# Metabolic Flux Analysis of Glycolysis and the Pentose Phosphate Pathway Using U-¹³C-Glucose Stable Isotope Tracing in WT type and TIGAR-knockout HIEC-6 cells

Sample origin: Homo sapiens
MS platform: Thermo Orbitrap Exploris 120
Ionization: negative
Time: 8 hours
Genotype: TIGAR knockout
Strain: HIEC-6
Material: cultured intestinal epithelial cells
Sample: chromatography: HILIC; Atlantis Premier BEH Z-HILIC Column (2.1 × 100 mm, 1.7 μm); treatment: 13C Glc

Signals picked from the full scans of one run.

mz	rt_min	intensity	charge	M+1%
219.8753	1.62	3.9e5	-	-
223.0284	1.62	1.3e6	-	-
144.8663	1.62	2.9e5	-	-
190.8592	1.63	3.3e5	-	-
146.8634	1.63	2.6e5	-	-
192.8563	1.63	1.7e5	-	-
85.0295	1.63	1.7e5	-	-
134.8947	1.63	1.6e6	-	-
136.8917	1.63	5.1e5	-	-
160.9359	1.63	4.1e5	-	-
135.8948	1.63	1.7e5	-	-
85.0295	1.64	2.7e5	-	-
119.9470	1.64	2.6e5	-	-
143.9914	1.64	1.8e5	-	-
165.8373	1.65	2.0e5	-	-
114.9493	1.65	1.9e5	-	-
190.0543	1.65	1.8e5	-	-
116.9725	1.66	2.7e5	-	-
163.8403	1.66	1.9e5	-	-
141.0169	1.66	1.0e6	-	-
146.9660	1.66	4.1e5	-	-
271.9404	1.66	2.6e5	1	6
114.9341	1.68	2.9e5	-	-
154.9474	1.68	2.1e5	-	-
165.8373	1.68	2.0e5	-	-
118.9269	1.68	1.8e5	-	-
163.8403	1.69	2.3e5	-	-
289.9796	1.69	1.7e5	-	-
117.9287	1.69	6.5e5	-	-
192.0610	1.69	3.6e5	1	6
159.9392	1.69	3.4e5	-	-
142.9249	1.69	2.0e5	-	-
190.0543	1.70	8.3e5	1	9
168.9893	1.70	3.5e5	-	-
148.0438	1.70	2.0e5	-	-
114.9493	1.70	2.0e5	-	-
170.8332	1.70	1.9e5	-	-
154.9475	1.71	1.8e5	-	-
141.0169	1.72	1.1e6	-	-
178.0510	1.72	1.8e5	-	-
141.0169	1.75	1.2e6	-	-
118.9269	1.76	1.8e5	-	-
151.0261	1.76	3.7e5	-	-
146.9660	1.76	2.3e5	-	-
143.9914	1.76	1.7e5	-	-
170.8332	1.77	2.6e5	-	-
114.9493	1.77	2.2e5	-	-
229.9299	1.78	3.0e5	-	-
151.0262	1.78	4.7e5	1	6
223.0284	1.79	1.2e6	-	-
159.9392	1.80	3.4e5	-	-
146.9659	1.80	2.6e5	-	-
211.9292	1.80	2.7e5	-	-
85.0043	1.80	2.4e5	-	-
154.9474	1.80	1.8e5	-	-
141.0169	1.81	1.3e6	-	-
160.9357	1.81	8.7e5	-	-
142.9249	1.81	2.2e5	-	-
114.9493	1.81	2.2e5	-	-
170.8332	1.82	2.9e5	-	-
186.1135	1.82	2.6e5	1	11
141.0169	1.83	1.3e6	-	-
117.9287	1.87	5.2e5	-	-
142.9249	1.87	3.2e5	-	-
114.9341	1.87	2.5e5	-	-
141.0169	1.88	1.4e6	-	-
168.9894	1.89	2.9e5	-	-
154.9474	1.89	1.9e5	-	-
159.9392	1.90	4.4e5	-	-
114.9493	1.91	1.8e5	-	-
170.8332	1.92	3.4e5	-	-
141.0170	1.93	1.3e6	-	-
236.9713	1.93	8.5e5	-	-
267.0735	1.95	8.7e5	1	14
272.0903	1.96	3.2e5	1	9
85.0043	1.97	3.1e5	-	-
141.0169	1.97	1.3e6	-	-
114.9493	1.98	2.0e5	-	-
146.9660	1.99	1.9e5	-	-
159.9392	2.00	5.3e5	-	-
217.0030	2.01	9.7e5	-	-
201.0255	2.01	5.1e5	-	-
141.0169	2.02	1.5e6	-	-
163.8403	2.03	2.2e5	-	-
191.9838	2.04	4.1e5	-	-
170.8332	2.04	3.9e5	-	-
165.8373	2.04	2.0e5	-	-
168.9893	2.05	2.4e5	-	-
255.0978	2.05	7.5e5	1	11
163.8403	2.05	2.2e5	-	-
218.9583	2.07	1.9e5	-	-
170.8332	2.08	4.0e5	1	7
165.8373	2.08	2.4e5	-	-
170.8332	2.10	4.6e5	-	-
304.9791	2.10	3.4e5	-	-
163.8403	2.10	2.7e5	-	-
114.9341	2.10	2.3e5	-	-
190.0995	2.11	8.3e5	1	10
142.9249	2.11	7.0e5	-	-
100.9336	2.11	4.0e5	-	-
321.0387	2.12	6.2e5	1	12
190.0995	2.13	1.2e6	1	7
528.0920	2.13	3.2e5	-	-
130.0510	2.13	1.7e5	-	-
136.8917	2.13	6.7e5	-	-
115.9207	2.13	1.6e6	-	-
550.1493	2.13	1.2e6	-	-
319.9616	2.13	5.3e5	-	-
447.0861	2.13	3.2e5	-	-
737.2102	2.13	2.5e5	-	-
247.0782	2.13	2.4e5	-	-
820.2125	2.13	2.2e5	-	-
274.9765	2.13	2.1e5	-	-
833.1659	2.13	2.1e5	1	37
220.1101	2.13	1.9e5	-	-
197.1547	2.13	1.9e5	-	-
715.1535	2.13	1.8e5	-	-
72.0091	2.14	1.2e6	-	-
445.0915	2.14	1.1e6	-	-
297.9386	2.14	5.9e5	1	12
367.1064	2.14	4.9e5	1	20
296.9367	2.14	3.9e5	-	-
99.9258	2.14	3.7e5	-	-
114.9341	2.14	3.4e5	-	-
538.1935	2.14	3.2e5	-	-
281.0104	2.14	3.1e5	-	-
293.1753	2.14	2.6e5	-	-
411.1412	2.14	1.9e5	1	26
620.1966	2.14	1.7e5	1	36
110.9418	2.14	1.7e5	-	-
202.0788	2.14	7.3e5	-	-
633.1502	2.14	5.9e5	-	-
449.0637	2.14	5.8e5	1	20
203.0866	2.14	5.4e5	-	-
421.0470	2.14	3.8e5	-	-
433.1356	2.14	3.6e5	1	25
201.9966	2.14	3.5e5	-	-
738.2088	2.14	3.3e5	1	54
101.9338	2.14	3.1e5	-	-
249.0493	2.15	1.1e6	1	12
280.0125	2.15	9.9e5	1	16
340.0336	2.15	6.7e5	-	-
222.0303	2.15	6.0e5	-	-
385.0703	2.15	5.3e5	1	21
632.1524	2.15	5.1e5	-	-
299.0210	2.15	4.2e5	1	21
301.9331	2.15	3.2e5	-	-
427.1186	2.15	2.4e5	1	28
234.0070	2.15	2.0e5	-	-
158.9391	2.15	1.7e6	1	3
117.9287	2.15	7.4e5	-	-
299.9355	2.15	6.8e5	-	-
342.0289	2.15	2.7e5	-	-
201.0710	2.15	2.6e5	-	-
135.8948	2.15	2.5e5	-	-
321.9587	2.15	2.2e5	-	-
236.9528	2.15	1.9e5	-	-
134.8949	2.16	1.6e6	-	-
341.0314	2.16	1.2e6	1	15
322.0609	2.16	3.5e5	-	-
115.0401	2.16	3.1e5	-	-
634.1501	2.16	2.3e5	-	-
306.0834	2.16	1.9e5	-	-
141.9286	2.16	1.7e5	-	-
237.9164	2.16	1.7e5	-	-
246.0748	2.16	1.7e6	-	-
256.9659	2.16	2.3e5	-	-
527.0946	2.16	2.2e5	-	-
142.9250	2.17	7.2e5	-	-
161.9356	2.17	3.4e5	-	-
238.9128	2.18	5.6e5	-	-
316.9871	2.18	3.1e5	-	-
141.0169	2.18	1.1e6	-	-
159.9392	2.19	8.2e5	-	-
114.9493	2.19	3.3e5	-	-
168.9894	2.19	3.5e5	-	-
170.8332	2.21	5.7e5	1	6
168.8362	2.21	3.5e5	-	-
141.0170	2.21	1.1e6	-	-
114.9341	2.21	2.4e5	-	-
201.0255	2.22	4.7e5	-	-
131.0907	2.22	1.9e5	-	-
115.9207	2.24	5.0e5	-	-
412.1048	2.24	5.0e5	1	20
411.1071	2.24	1.9e5	-	-
317.1483	2.24	5.2e5	1	18
100.9336	2.25	8.8e5	-	-
267.0908	2.25	1.9e5	-	-
482.1805	2.25	1.7e5	-	-
208.0649	2.26	9.7e5	1	8
209.1547	2.26	6.6e5	1	15
100.9336	2.26	1.4e6	-	-
134.8947	2.26	1.1e6	-	-
243.0622	2.26	1.0e6	1	9
388.0605	2.26	8.6e5	1	18
283.0027	2.26	7.0e5	1	11
381.0951	2.26	6.1e5	1	15
285.9772	2.26	5.9e5	-	-
379.1179	2.26	4.6e5	-	-
460.1234	2.26	4.2e5	1	19
146.9660	2.26	3.5e5	-	-
293.1753	2.26	3.1e5	1	24
365.1669	2.26	3.0e5	1	16
153.0306	2.26	2.9e5	-	-
316.8901	2.26	2.7e5	1	23
308.0447	2.26	2.5e5	-	-
272.0990	2.26	2.4e5	-	-
176.8953	2.26	1.7e5	-	-
377.1227	2.27	1.5e6	-	-
448.1963	2.27	1.2e6	-	-
115.9207	2.27	1.2e6	-	-
317.1017	2.27	1.0e6	1	17
222.9816	2.27	7.2e5	1	9
353.0782	2.27	6.8e5	1	20
265.1479	2.27	4.4e5	1	15
483.1782	2.27	4.4e5	1	25
263.9542	2.27	4.1e5	-	-
247.0260	2.27	4.0e5	-	-
299.1379	2.27	4.0e5	-	-
336.1102	2.27	3.0e5	-	-
298.1296	2.27	2.7e5	-	-
343.1724	2.27	2.5e5	-	-
602.2707	2.27	2.3e5	1	22
236.1054	2.27	2.1e5	-	-
504.2635	2.27	2.0e5	-	-
684.2739	2.27	2.0e5	1	45
683.2762	2.27	1.9e5	-	-
221.1547	2.27	1.7e5	-	-
117.9287	2.27	1.1e6	-	-
246.0282	2.27	9.8e5	1	11
202.0788	2.27	9.0e5	1	17
531.1968	2.27	7.5e5	1	25
203.0866	2.27	7.3e5	-	-
265.0366	2.27	6.2e5	1	13
215.0649	2.27	5.8e5	1	11
306.0494	2.27	5.5e5	-	-
530.1994	2.27	5.2e5	-	-
195.9058	2.27	5.0e5	1	13
265.9512	2.27	4.7e5	-	-
114.9341	2.27	4.7e5	-	-
131.0844	2.27	4.0e5	-	-
240.9921	2.27	3.8e5	-	-
697.2276	2.27	3.2e5	1	40
359.1500	2.27	2.9e5	1	29
202.0383	2.27	2.8e5	-	-
613.2002	2.27	2.7e5	1	37
696.2295	2.27	2.4e5	-	-
231.1350	2.27	2.2e5	-	-
380.0973	2.27	2.2e5	-	-
267.9486	2.27	2.0e5	-	-
101.9338	2.27	1.8e5	-	-
849.3062	2.27	1.7e5	1	84
436.2405	2.27	1.7e5	-	-
188.0460	2.27	5.1e5	-	-
118.9270	2.27	2.9e5	-	-
450.1906	2.27	2.9e5	1	34
190.0431	2.27	2.1e5	-	-
192.9114	2.27	1.7e5	-	-
307.0472	2.28	1.5e6	1	13
319.0971	2.28	4.2e5	-	-
201.0710	2.28	4.2e5	-	-
288.0766	2.28	4.0e5	1	16
259.9615	2.28	3.3e5	-	-
612.2023	2.28	2.3e5	-	-
253.1446	2.28	3.3e5	-	-
287.9743	2.28	1.9e5	-	-
85.0043	2.29	2.9e5	-	-
459.1259	2.30	2.8e5	-	-
117.9287	2.30	5.7e5	-	-
159.9392	2.32	6.1e5	-	-
141.0169	2.34	1.2e6	-	-
164.0717	2.34	5.0e5	-	-
155.0462	2.35	1.7e5	-	-
116.9725	2.35	3.0e5	-	-
189.0339	2.35	2.1e5	-	-
168.8365	2.36	4.4e5	-	-
141.0169	2.36	1.3e6	1	5
170.8332	2.36	7.0e5	-	-
168.8362	2.36	4.9e5	-	-
163.8403	2.36	4.5e5	-	-
165.8373	2.36	4.3e5	-	-
211.9292	2.36	2.5e5	-	-
242.0782	2.37	2.2e5	-	-
181.0506	2.38	2.3e5	1	12
136.8920	2.39	2.4e5	-	-
125.8747	2.40	1.1e6	-	-
168.0245	2.40	1.8e5	-	-
141.0169	2.40	1.0e6	-	-
248.9512	2.40	4.3e5	-	-
149.9191	2.40	3.6e5	-	-
189.9711	2.40	3.5e5	-	-
214.0156	2.41	5.5e5	-	-
115.9207	2.41	2.7e5	1	13
358.9240	2.41	2.5e5	-	-
287.9024	2.41	2.3e5	-	-
247.9533	2.41	1.8e5	-	-
260.8834	2.41	1.7e6	-	-
287.0142	2.41	1.4e6	1	8
262.8804	2.41	1.1e6	1	5
356.9286	2.41	3.6e5	-	-
168.0246	2.42	4.2e5	-	-
148.9213	2.42	3.1e5	-	-
384.9453	2.42	2.1e5	-	-
383.9476	2.42	1.8e5	-	-
100.9336	2.42	6.1e5	-	-
166.0180	2.43	1.0e6	1	7
321.9498	2.43	6.8e5	1	7
454.9695	2.43	4.7e5	-	-
127.8717	2.43	4.0e5	-	-
223.9088	2.43	2.7e5	-	-
320.9520	2.43	1.8e5	-	-
125.8747	2.43	1.3e6	-	-
381.9709	2.43	7.3e5	-	-
168.0246	2.43	4.3e5	-	-
226.9037	2.44	1.1e6	1	5
115.9207	2.44	7.7e5	-	-
380.0458	2.44	1.3e6	1	13
453.0443	2.44	1.0e6	1	12
160.9355	2.44	8.4e5	-	-
320.0248	2.44	8.3e5	1	12
136.8917	2.44	5.3e5	-	-
216.9901	2.44	4.9e5	-	-
319.0272	2.44	3.6e5	-	-
533.1221	2.44	1.8e5	-	-
285.0892	2.45	1.2e6	1	11
222.9816	2.45	3.9e5	-	-
275.0370	2.45	2.9e5	-	-
383.0202	2.45	2.5e5	-	-
450.1214	2.45	2.3e5	-	-
131.0844	2.45	2.1e5	-	-
236.0598	2.45	1.7e5	-	-
215.0645	2.45	1.7e5	-	-
100.9336	2.45	1.5e6	-	-
283.1639	2.45	1.3e6	1	18
208.0559	2.45	9.5e5	1	7
338.9951	2.45	5.5e5	1	13
377.1227	2.45	5.4e5	-	-
285.9772	2.45	3.6e5	-	-
283.0027	2.45	2.9e5	-	-
238.0665	2.45	2.4e5	-	-
353.0782	2.45	2.3e5	-	-
379.1173	2.45	2.1e5	-	-
202.0383	2.45	2.0e5	-	-
240.9921	2.45	1.9e5	-	-
299.1378	2.45	1.8e5	-	-
331.9639	2.45	1.7e5	-	-
451.1192	2.45	1.2e6	1	21
212.0904	2.45	1.0e6	1	14
115.9207	2.45	1.0e6	-	-
449.1939	2.45	9.4e5	1	15
317.1017	2.45	5.1e5	1	19
448.1963	2.45	3.8e5	-	-
265.9512	2.45	3.1e5	-	-
253.1445	2.45	3.0e5	1	22
201.0710	2.45	2.8e5	1	24
94.9808	2.45	2.6e5	-	-
263.9542	2.45	2.5e5	-	-
288.0766	2.45	2.3e5	-	-
356.9985	2.45	2.2e5	1	16
531.1969	2.45	1.9e5	-	-
460.1234	2.45	1.9e5	-	-
530.1994	2.45	1.7e5	-	-
202.0788	2.46	8.3e5	-	-
117.9287	2.46	7.3e5	-	-
246.0282	2.46	5.7e5	1	10
247.0260	2.46	3.2e5	-	-
262.9525	2.46	3.1e5	-	-
355.0034	2.46	3.0e5	-	-
306.0493	2.46	3.0e5	1	16
293.1753	2.46	2.7e5	1	24
168.0122	2.46	2.1e5	-	-
272.0990	2.46	1.8e5	-	-
381.0950	2.46	1.7e5	-	-
159.0927	2.46	4.7e5	-	-
522.1889	2.46	4.5e5	-	-
316.8901	2.46	2.6e5	1	25
188.0460	2.46	2.5e5	-	-
118.9269	2.46	1.9e5	-	-
215.0678	2.46	1.8e5	-	-
307.0472	2.47	9.2e5	-	-
427.0713	2.47	7.0e5	1	17
209.1547	2.47	6.3e5	-	-
356.1591	2.47	5.2e5	1	20
521.1914	2.47	2.4e5	-	-
157.0367	2.47	2.2e5	-	-
428.9965	2.47	5.7e5	1	16
358.0842	2.47	4.1e5	1	17
524.1142	2.47	4.0e5	1	20
265.0366	2.47	3.8e5	-	-
171.0775	2.47	2.5e5	-	-
168.9893	2.47	2.5e5	-	-
595.1845	2.47	1.8e5	1	34
132.0125	2.48	1.7e6	-	-
159.0928	2.48	4.4e5	-	-
116.0506	2.48	4.1e5	1	15
261.0412	2.48	3.5e5	-	-
390.0969	2.48	2.9e5	-	-
500.0666	2.48	1.9e5	-	-
142.0662	2.48	1.7e5	-	-
331.9535	2.48	7.6e5	1	12
